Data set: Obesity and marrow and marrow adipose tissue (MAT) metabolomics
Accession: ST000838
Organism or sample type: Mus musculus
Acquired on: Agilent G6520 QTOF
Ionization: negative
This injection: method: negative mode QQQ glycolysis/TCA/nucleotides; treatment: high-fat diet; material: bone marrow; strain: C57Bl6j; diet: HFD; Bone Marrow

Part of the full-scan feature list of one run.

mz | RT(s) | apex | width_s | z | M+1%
572.482 | 90 | 2.0e4 | 5 | 1 | 43
816.548 | 95 | 1.3e4 | 10 | - | -
842.563 | 95 | 8.5e3 | 9 | 1 | 47
794.547 | 95 | 7.1e3 | 10 | - | -
232.925 | 103 | 7.7e3 | 6 | - | -
554.345 | 108 | 1.6e4 | 29 | 1 | 31
530.304 | 108 | 1.3e4 | 34 | - | -
582.377 | 108 | 9.7e3 | 22 | 1 | 35
695.316 | 111 | 7.3e3 | 14 | - | -
790.557 | 113 | 1.2e4 | 13 | 1 | 55
764.548 | 113 | 6.8e3 | 12 | - | -
840.576 | 114 | 5.6e4 | 11 | 1 | 50
816.563 | 114 | 4.7e4 | 11 | 1 | 48
818.581 | 114 | 4.5e4 | 11 | 1 | 45
761.584 | 114 | 2.6e4 | 11 | 1 | 48
792.558 | 114 | 2.4e4 | 12 | 1 | 47
844.591 | 114 | 2.3e4 | 11 | 1 | 49
868.605 | 114 | 2.2e4 | 11 | 1 | 51
804.598 | 114 | 2.1e4 | 11 | 1 | 45
826.598 | 114 | 2.0e4 | 10 | 1 | 49
802.586 | 114 | 2.0e4 | 11 | 1 | 49
866.590 | 114 | 1.8e4 | 11 | 1 | 52
864.578 | 114 | 1.6e4 | 11 | 1 | 54
852.614 | 114 | 1.5e4 | 10 | 1 | 51
778.574 | 114 | 1.3e4 | 13 | 1 | 49
830.603 | 114 | 9.2e3 | 11 | 1 | 45
671.274 | 114 | 7.3e3 | 11 | 1 | 35
738.535 | 114 | 6.7e3 | 17 | - | -
393.270 | 114 | 6.6e3 | 15 | 1 | 26
572.483 | 115 | 6.5e4 | 16 | 1 | 37
596.528 | 115 | 1.6e4 | 12 | 1 | 41
415.307 | 115 | 1.3e4 | 15 | 1 | 30
391.261 | 115 | 1.2e4 | 16 | 1 | 24
766.538 | 115 | 1.2e4 | 14 | 1 | 47
59.014 | 115 | 9.3e3 | 19 | - | -
570.468 | 115 | 6.9e3 | 15 | 1 | 41
698.542 | 115 | 6.8e3 | 11 | - | -
653.493 | 115 | 6.5e3 | 12 | - | -
536.507 | 116 | 3.5e4 | 12 | 1 | 38
445.370 | 116 | 9.4e3 | 13 | 1 | 32
413.277 | 116 | 7.5e3 | 12 | 1 | 30
283.265 | 117 | 2.2e4 | 17 | 1 | 20
281.250 | 118 | 6.9e4 | 13 | 1 | 19
279.234 | 118 | 4.7e4 | 12 | 1 | 20
255.234 | 118 | 4.3e4 | 15 | 1 | 18
616.475 | 118 | 1.3e4 | 16 | - | -
303.234 | 118 | 1.2e4 | 12 | 1 | 25
285.223 | 118 | 1.0e4 | 12 | 1 | 21
699.507 | 118 | 8.7e3 | 15 | 1 | 63
680.577 | 118 | 8.7e3 | 16 | - | -
646.616 | 118 | 7.2e3 | 12 | 1 | 46
684.591 | 118 | 6.6e3 | 16 | 1 | 50
682.590 | 119 | 1.4e4 | 17 | - | -
253.218 | 119 | 1.3e4 | 13 | 1 | 18
683.582 | 119 | 6.4e3 | 10 | - | -
336.328 | 120 | 1.1e4 | 14 | 1 | 31
556.323 | 121 | 6.7e3 | 33 | 1 | 38
429.375 | 122 | 2.0e4 | 13 | 1 | 36
241.087 | 126 | 2.6e4 | 10 | - | -
121.041 | 126 | 1.6e4 | 11 | 1 | 11
125.036 | 127 | 9.4e3 | 22 | - | -
796.552 | 129 | 9.9e3 | 9 | 1 | 41
846.571 | 129 | 7.3e3 | 6 | - | -
256.060 | 132 | 2.3e4 | 13 | - | -
258.066 | 132 | 1.1e4 | 14 | - | -
277.061 | 135 | 1.7e5 | 14 | 1 | 13
243.063 | 135 | 5.6e4 | 12 | 1 | 12
263.046 | 135 | 1.0e4 | 13 | - | -
279.044 | 136 | 3.3e5 | 11 | 1 | 11
302.067 | 136 | 9.4e3 | 13 | 1 | 16
215.033 | 136 | 6.6e3 | 12 | - | -
248.974 | 137 | 2.6e4 | 12 | - | -
111.020 | 138 | 9.6e4 | 13 | 1 | 6
816.536 | 140 | 6.8e4 | 3 | - | -
264.162 | 140 | 5.2e4 | 5 | 1 | 17
530.304 | 140 | 4.6e4 | 5 | 1 | 29
737.536 | 140 | 3.0e4 | 6 | - | -
558.332 | 140 | 2.7e4 | 4 | 1 | 31
802.556 | 140 | 2.2e4 | 3 | 1 | 47
804.565 | 140 | 1.9e4 | 3 | 1 | 47
780.563 | 140 | 1.9e4 | 6 | 1 | 47
205.036 | 140 | 1.5e4 | 12 | - | -
241.013 | 140 | 1.4e4 | 12 | 1 | 12
332.060 | 140 | 1.2e4 | 15 | 1 | 13
830.576 | 140 | 1.2e4 | 3 | - | -
129.020 | 140 | 1.0e4 | 10 | - | -
516.324 | 140 | 9.0e3 | 6 | 1 | 28
829.575 | 140 | 8.2e3 | 3 | - | -
313.103 | 140 | 7.9e3 | 16 | 1 | 13
542.341 | 140 | 6.7e3 | 7 | - | -
819.522 | 142 | 4.4e5 | 5 | 1 | 45
722.517 | 142 | 4.1e5 | 4 | 1 | 45
841.508 | 142 | 3.3e5 | 5 | - | -
865.507 | 142 | 3.1e5 | 5 | 1 | 55
766.542 | 142 | 3.0e5 | 4 | 1 | 45
764.527 | 142 | 2.9e5 | 4 | 1 | 44
845.538 | 142 | 2.7e5 | 5 | 1 | 49
750.547 | 142 | 2.5e5 | 4 | 1 | 44
843.522 | 142 | 2.2e5 | 5 | 1 | 45
748.531 | 142 | 2.0e5 | 4 | 1 | 46
